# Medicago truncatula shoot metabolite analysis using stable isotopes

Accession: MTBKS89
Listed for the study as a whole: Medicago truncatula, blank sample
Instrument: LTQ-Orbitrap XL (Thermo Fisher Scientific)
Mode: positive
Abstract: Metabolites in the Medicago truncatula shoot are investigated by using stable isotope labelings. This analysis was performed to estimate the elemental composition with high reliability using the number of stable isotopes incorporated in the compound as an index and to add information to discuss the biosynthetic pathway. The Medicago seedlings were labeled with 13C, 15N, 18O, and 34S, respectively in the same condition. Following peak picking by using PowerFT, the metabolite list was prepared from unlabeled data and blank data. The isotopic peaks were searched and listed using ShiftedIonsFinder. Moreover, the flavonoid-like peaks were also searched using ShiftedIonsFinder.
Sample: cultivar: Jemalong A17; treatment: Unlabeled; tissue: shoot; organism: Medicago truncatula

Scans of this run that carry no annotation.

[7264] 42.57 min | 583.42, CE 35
209.20:3 221.27:14 247.18:3 375.45:3 377.37:5 399.32:4 425.38:12 477.42:4 491.45:100 565.50:16

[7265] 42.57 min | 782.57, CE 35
502.35:66 503.43:49 520.52:40 521.47:21 587.07:23 600.62:21 723.15:100 723.77:67 724.45:62 765.26:42

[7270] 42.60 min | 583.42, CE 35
209.08:3 221.27:14 364.31:3 377.31:5 385.45:5 399.30:6 425.39:11 477.44:5 491.39:100 565.51:18

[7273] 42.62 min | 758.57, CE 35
478.41:2 502.48:2 599.52:100 600.52:38 601.55:6 659.01:1 695.46:1 711.17:4 712.03:3 713.14:6

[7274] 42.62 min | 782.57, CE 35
502.41:9 520.60:8 597.95:4 598.70:13 599.62:4 641.87:3 721.78:11 722.44:100 723.40:38 736.28:3

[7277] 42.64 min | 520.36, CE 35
363.30:3 419.20:39 475.30:100

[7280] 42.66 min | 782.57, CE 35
502.45:17 520.45:12 576.57:4 584.93:3 597.87:10 598.68:15 599.47:7 721.71:23 722.47:100 723.37:33

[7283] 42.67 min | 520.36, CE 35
363.25:3 419.16:41 457.40:1 474.60:8 475.21:100

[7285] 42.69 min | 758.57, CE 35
496.58:2 501.99:1 599.49:100 600.52:40 601.54:7 602.53:3 617.16:2 695.32:1 711.26:5 713.15:2

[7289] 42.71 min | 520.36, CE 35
363.33:2 419.16:36 457.22:1 475.19:100

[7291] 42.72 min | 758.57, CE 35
496.43:3 502.31:2 599.55:100 600.58:42 601.71:11 602.70:2 647.28:1 711.39:3 712.33:2 713.27:3

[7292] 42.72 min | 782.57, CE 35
502.38:10 520.45:3 576.53:3 597.36:3 598.47:11 599.61:3 721.66:22 722.50:100 723.44:25 736.65:3

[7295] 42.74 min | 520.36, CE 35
363.28:3 418.70:4 419.31:33 475.20:100

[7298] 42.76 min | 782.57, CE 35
502.56:17 520.46:6 598.71:13 599.65:13 662.82:3 719.19:2 721.52:13 722.46:100 723.32:29 736.82:2

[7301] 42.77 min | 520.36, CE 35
363.32:3 419.18:41 457.16:1 475.17:100

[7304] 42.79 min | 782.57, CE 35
501.94:2 502.55:6 520.48:6 598.68:8 599.60:4 639.51:2 721.59:12 722.51:100 723.51:30 731.46:2

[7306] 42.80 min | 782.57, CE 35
434.39:19 503.40:17 520.26:28 521.58:55 585.95:19 600.42:19 611.68:18 639.78:19 723.35:99 724.47:100

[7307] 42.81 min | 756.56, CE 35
597.91:2 599.43:100 711.41:2 738.12:1

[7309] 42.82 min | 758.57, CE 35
496.53:4 502.55:2 599.52:100 600.55:40 601.50:10 602.63:3 710.95:3 712.03:2 713.08:5 739.36:2

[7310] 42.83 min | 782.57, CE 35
502.48:11 520.43:6 597.80:3 598.57:13 599.64:4 718.12:2 721.68:13 722.44:100 723.49:24 735.58:2

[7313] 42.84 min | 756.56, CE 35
599.46:100 711.31:3

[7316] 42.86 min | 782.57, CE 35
502.44:11 520.43:13 597.77:5 598.57:16 599.60:5 607.87:2 721.72:19 722.50:100 723.53:32 764.42:3

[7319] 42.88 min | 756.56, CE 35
337.34:1 475.45:2 597.72:1 598.93:16 599.55:100 711.21:3

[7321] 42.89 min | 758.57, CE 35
337.49:2 496.54:2 502.44:3 599.50:100 600.54:43 601.56:7 615.54:2 712.38:3 713.29:2 739.63:1

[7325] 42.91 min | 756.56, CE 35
475.23:1 599.40:100 711.11:2

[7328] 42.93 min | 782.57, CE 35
502.67:13 519.69:3 520.47:7 565.74:2 598.40:16 599.55:10 721.84:19 722.51:100 723.47:42 763.46:2

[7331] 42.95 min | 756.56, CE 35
337.34:1 475.31:2 598.86:12 599.50:100 711.28:2 738.44:1

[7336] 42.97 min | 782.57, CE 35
502.34:31 503.45:40 520.45:46 599.97:18 685.66:21 722.71:23 723.54:100 724.42:82 725.04:25 765.62:22

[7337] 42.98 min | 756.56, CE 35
599.44:100 711.23:2

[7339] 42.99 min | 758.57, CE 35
431.45:1 502.36:4 503.56:2 599.48:100 600.55:38 601.60:8 711.25:4 712.29:1 713.30:3 739.87:2

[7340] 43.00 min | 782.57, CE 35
502.53:10 520.48:6 585.67:2 597.57:8 598.47:9 599.45:8 721.51:14 722.51:100 723.53:26 764.11:3

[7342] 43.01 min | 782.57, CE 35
502.76:20 503.53:87 520.17:35 521.41:38 586.68:28 611.77:34 685.66:42 723.60:100 724.60:61 765.43:38

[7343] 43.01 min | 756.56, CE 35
337.54:1 475.42:2 598.93:16 599.55:100 711.36:3

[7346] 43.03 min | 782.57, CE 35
502.49:6 520.42:6 561.70:2 565.79:5 597.55:3 598.62:15 599.43:5 721.79:16 722.52:100 723.61:22

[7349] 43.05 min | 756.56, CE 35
337.27:1 598.95:19 599.62:100 711.26:3

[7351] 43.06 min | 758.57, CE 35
496.35:2 502.29:2 503.57:2 599.54:100 600.63:31 601.55:5 711.24:3 712.47:3 713.40:2 739.59:3

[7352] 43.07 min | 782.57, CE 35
478.59:2 502.44:10 520.35:6 597.57:2 598.55:21 599.47:4 669.72:2 721.32:9 722.49:100 723.42:29

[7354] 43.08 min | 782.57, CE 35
384.23:19 461.51:18 502.44:83 503.38:20 521.34:31 599.39:25 671.72:20 723.05:45 724.24:100 765.33:18

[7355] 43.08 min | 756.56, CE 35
475.32:1 599.41:100 711.27:2 738.25:2

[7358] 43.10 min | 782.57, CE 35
438.67:1 502.51:11 520.42:4 597.59:7 598.63:9 599.59:7 697.88:1 721.28:8 722.39:100 723.45:28

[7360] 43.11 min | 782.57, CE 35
451.52:7 502.41:23 503.55:19 519.92:10 520.75:6 565.89:7 611.77:10 723.27:100 724.59:54 765.68:6

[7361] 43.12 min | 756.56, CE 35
337.49:1 475.36:1 598.84:11 599.50:100 711.38:2

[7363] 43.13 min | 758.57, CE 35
245.44:1 502.63:4 599.51:100 600.56:51 601.61:14 602.33:1 615.82:1 628.76:1 711.41:8 712.44:2

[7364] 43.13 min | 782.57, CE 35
502.48:11 520.43:7 543.42:2 598.44:13 599.46:8 721.37:13 722.49:100 723.49:39 748.32:2 763.76:2

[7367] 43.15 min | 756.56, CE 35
337.54:1 475.47:1 599.46:100 711.41:2

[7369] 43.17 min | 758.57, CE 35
496.48:3 502.42:4 599.54:100 600.62:44 601.68:10 694.85:1 711.40:4 712.32:3 713.39:1

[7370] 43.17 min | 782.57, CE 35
502.51:11 520.36:6 597.66:6 598.56:8 599.50:4 641.57:2 700.93:2 721.63:31 722.50:100 723.39:22

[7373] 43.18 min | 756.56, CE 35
475.42:1 599.46:100 711.26:3

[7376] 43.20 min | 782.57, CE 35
479.24:5 502.46:20 520.42:12 597.46:7 598.56:15 599.60:12 701.35:4 721.82:25 722.51:100 723.48:55

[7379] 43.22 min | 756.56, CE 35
599.01:25 599.65:100 711.20:4

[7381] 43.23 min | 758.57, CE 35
573.63:1 599.53:100 600.59:48 601.69:7 615.48:2 695.44:2 710.93:4 712.03:3 713.05:4

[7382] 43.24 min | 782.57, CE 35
502.57:12 520.36:15 584.61:3 598.60:13 599.60:8 683.21:4 721.67:17 722.52:100 723.58:15 765.17:2

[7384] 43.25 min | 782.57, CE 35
444.54:15 502.40:33 503.54:28 520.45:11 521.23:31 682.97:11 722.75:13 723.44:47 724.52:100 765.43:31

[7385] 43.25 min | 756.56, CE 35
475.39:1 599.47:100 711.32:2

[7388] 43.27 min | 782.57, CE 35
363.49:1 502.39:16 520.32:7 597.70:4 598.58:12 599.52:4 721.39:12 722.36:100 723.51:27 737.04:2

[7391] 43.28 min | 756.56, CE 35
337.49:1 475.32:1 599.45:100 711.41:2

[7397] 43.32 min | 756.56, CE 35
475.33:1 599.45:100 711.28:2

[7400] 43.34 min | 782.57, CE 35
465.69:2 502.40:10 520.38:4 525.40:2 597.64:5 598.57:14 599.58:5 721.70:18 722.46:100 723.56:31

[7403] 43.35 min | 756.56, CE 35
337.46:1 475.38:1 598.89:22 599.50:100 711.36:3

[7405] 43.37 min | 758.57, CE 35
496.36:1 502.56:2 597.75:2 599.53:100 600.51:34 601.50:9 615.56:1 711.29:5 712.44:3 713.38:3

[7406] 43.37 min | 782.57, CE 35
256.14:1 416.32:1 502.41:11 520.29:6 520.94:1 585.79:2 598.55:14 599.56:9 722.38:100 723.43:28

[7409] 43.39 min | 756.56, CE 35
599.47:100 711.32:3

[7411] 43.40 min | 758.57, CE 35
478.65:2 496.57:1 502.00:2 503.56:1 599.51:100 600.54:38 601.53:12 615.65:2 711.27:5 712.35:2

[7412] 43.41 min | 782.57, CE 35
499.69:3 502.52:17 520.28:14 597.42:2 598.52:13 599.57:6 721.65:18 722.45:100 723.51:41 736.36:3

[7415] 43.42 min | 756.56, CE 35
475.34:1 599.47:100 711.41:3

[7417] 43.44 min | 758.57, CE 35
502.40:3 599.49:100 600.52:39 601.55:9 602.50:3 613.38:2 677.67:1 711.22:5 712.19:2 713.32:3

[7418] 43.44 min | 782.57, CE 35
502.54:11 520.34:5 585.49:2 597.67:4 598.52:15 599.63:8 683.07:2 722.42:100 723.39:29 764.56:2

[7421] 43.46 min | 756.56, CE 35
475.42:1 599.44:100 711.25:3

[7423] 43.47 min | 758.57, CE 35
496.39:2 502.45:1 599.53:100 600.54:41 601.44:8 615.50:2 659.43:1 711.02:3 712.22:2 713.25:2

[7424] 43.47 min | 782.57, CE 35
502.33:15 520.36:8 526.58:2 565.75:2 576.31:2 597.51:3 598.57:10 722.32:100 723.45:34 764.18:2

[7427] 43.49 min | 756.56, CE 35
337.34:1 475.39:2 597.87:2 598.86:13 599.59:100 711.20:3

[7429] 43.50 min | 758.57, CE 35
471.34:1 479.65:1 496.40:2 502.43:3 599.41:100 600.46:41 601.44:10 602.70:2 711.32:3 712.17:2

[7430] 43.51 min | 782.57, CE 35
502.43:13 520.50:8 577.77:3 597.97:7 598.71:11 599.62:5 721.66:10 722.46:100 723.45:37 764.43:3

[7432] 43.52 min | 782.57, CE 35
502.45:81 503.41:43 520.50:37 521.29:45 653.91:30 722.45:27 723.52:100 724.29:89 737.46:25 765.36:54

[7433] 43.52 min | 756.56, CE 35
597.73:2 599.45:100 711.51:1

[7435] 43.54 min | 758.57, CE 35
497.38:1 502.49:2 597.51:1 599.49:100 600.48:35 601.59:7 602.56:2 693.46:1 710.96:5 713.31:5

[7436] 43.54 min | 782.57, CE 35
502.44:10 504.88:3 520.39:8 597.66:4 598.69:15 599.58:6 721.50:7 722.51:100 723.54:36 750.18:4

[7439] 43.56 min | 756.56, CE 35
475.44:1 599.49:100 711.32:2

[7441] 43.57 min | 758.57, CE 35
496.40:3 599.50:100 600.53:53 601.57:12 602.59:2 693.74:1 694.93:1 711.41:8 712.42:2 741.53:1

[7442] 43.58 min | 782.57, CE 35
502.28:12 520.38:7 565.16:2 597.51:3 598.60:12 599.68:5 721.30:11 722.43:100 723.54:37 764.23:3

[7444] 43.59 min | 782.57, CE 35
502.40:62 503.53:60 520.46:75 521.46:44 599.37:28 611.48:29 724.00:100 724.80:56 737.64:46 765.64:80

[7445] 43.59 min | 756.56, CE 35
337.42:1 475.29:1 599.46:100 711.35:2

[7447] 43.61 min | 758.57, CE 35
337.53:1 496.47:2 599.48:100 600.60:40 601.57:7 615.46:2 695.41:2 711.11:4 712.13:2 713.28:3

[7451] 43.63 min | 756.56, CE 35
337.44:1 475.43:1 599.46:100 711.15:2

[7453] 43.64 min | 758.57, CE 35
599.50:100 600.51:39 601.61:9 615.67:1 694.72:1 695.33:2 711.13:4 711.75:3 712.45:2 713.21:2

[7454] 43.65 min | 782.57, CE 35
502.46:10 520.45:7 585.70:2 597.68:2 598.71:18 599.64:7 641.65:3 721.52:13 722.44:100 723.32:30

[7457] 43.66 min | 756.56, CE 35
475.44:2 599.39:100 711.32:2

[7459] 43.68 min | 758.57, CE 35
496.59:1 502.38:2 599.47:100 600.55:38 601.55:11 615.55:2 693.80:2 711.25:6 712.18:2 713.26:1

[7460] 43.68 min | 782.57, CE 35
502.49:14 520.48:8 597.86:3 598.51:14 599.55:4 721.41:8 722.42:100 723.49:34 735.67:3 764.53:2

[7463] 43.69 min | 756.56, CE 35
475.42:1 599.48:100 711.26:3

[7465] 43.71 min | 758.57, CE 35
496.36:3 502.44:2 599.50:100 600.53:49 601.65:10 615.34:2 711.01:4 711.85:3 712.58:2 740.43:2

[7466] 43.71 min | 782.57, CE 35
502.45:10 520.43:4 598.59:13 599.62:11 721.44:13 722.43:100 723.44:30 735.74:2 763.65:5 764.63:2

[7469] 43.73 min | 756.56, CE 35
599.46:100 711.17:3

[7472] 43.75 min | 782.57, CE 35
451.56:1 502.53:11 520.31:5 526.36:2 598.45:15 599.62:6 721.66:11 722.47:100 723.50:33 763.85:2

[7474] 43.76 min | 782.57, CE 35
502.39:58 503.49:69 511.54:29 520.39:29 521.41:81 567.38:22 599.55:18 600.48:37 724.46:100 765.40:92

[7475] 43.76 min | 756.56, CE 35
475.43:1 599.43:100 711.34:2

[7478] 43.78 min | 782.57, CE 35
502.47:13 520.42:7 576.55:3 584.75:2 597.84:5 598.63:11 599.64:4 702.09:2 722.45:100 723.51:24

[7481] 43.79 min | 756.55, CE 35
337.38:1 475.32:2 598.81:12 599.52:100 711.41:2

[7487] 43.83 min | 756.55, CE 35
475.34:2 598.84:14 599.51:100 711.48:2

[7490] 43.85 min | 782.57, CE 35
501.88:5 502.51:11 520.34:8 576.48:2 584.97:2 598.52:20 599.55:12 721.81:31 722.48:100 723.48:33
